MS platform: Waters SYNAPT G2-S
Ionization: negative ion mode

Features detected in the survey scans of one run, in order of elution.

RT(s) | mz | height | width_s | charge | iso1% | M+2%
500 | 378.011 | 1.8e2 | 15 | - | - | -
502 | 269.212 | 2.3e2 | 12 | - | - | -
502 | 420.174 | 1.5e2 | 10 | - | - | -
503 | 345.155 | 1.6e2 | 7 | - | - | -
503 | 792.404 | 1.6e2 | 9 | - | - | -
504 | 438.960 | 1.8e2 | 8 | - | - | -
504 | 337.204 | 1.1e2 | 12 | - | - | -
505 | 377.251 | 1.1e2 | 10 | - | - | -
507 | 337.041 | 9.8e1 | 13 | - | - | -
508 | 232.976 | 1.5e2 | 30 | - | - | -
508 | 228.978 | 1.5e2 | 19 | - | - | -
509 | 499.724 | 2.1e2 | 10 | - | - | -
509 | 619.295 | 1.5e2 | 15 | - | - | -
509 | 795.413 | 1.4e2 | 17 | - | - | -
509 | 295.227 | 1.1e2 | 12 | - | - | -
510 | 118.926 | 1.8e2 | 7 | - | - | -
510 | 399.275 | 1.3e2 | 5 | - | - | -
510 | 397.232 | 8.4e1 | 9 | - | - | -
510 | 955.439 | 7.9e1 | 12 | - | - | -
511 | 663.279 | 1.9e2 | 24 | - | - | -
512 | 377.246 | 1.5e2 | 8 | - | - | -
512 | 377.276 | 1.3e2 | 22 | - | - | -
513 | 355.251 | 2.1e2 | 12 | - | - | -
513 | 695.216 | 1.6e2 | 4 | - | - | -
513 | 135.971 | 1.6e2 | 29 | - | - | -
514 | 134.036 | 2.2e2 | 7 | - | - | -
514 | 301.160 | 1.8e2 | 5 | - | - | -
514 | 813.367 | 1.7e2 | 6 | - | - | -
514 | 422.986 | 1.5e2 | 14 | - | - | -
514 | 401.004 | 1.3e2 | 16 | - | - | -
514 | 199.850 | 1.2e2 | 13 | - | - | -
514 | 451.199 | 1.0e2 | 17 | - | - | -
515 | 671.433 | 1.3e2 | 7 | - | - | -
515 | 349.003 | 1.3e2 | 13 | - | - | -
516 | 339.202 | 2.0e2 | 9 | - | - | -
516 | 116.025 | 1.4e2 | 6 | - | - | -
518 | 954.436 | 9.7e1 | 8 | - | - | -
520 | 200.990 | 2.3e2 | 10 | - | - | -
520 | 204.982 | 9.7e1 | 7 | - | - | -
521 | 213.016 | 1.3e2 | 10 | - | - | -
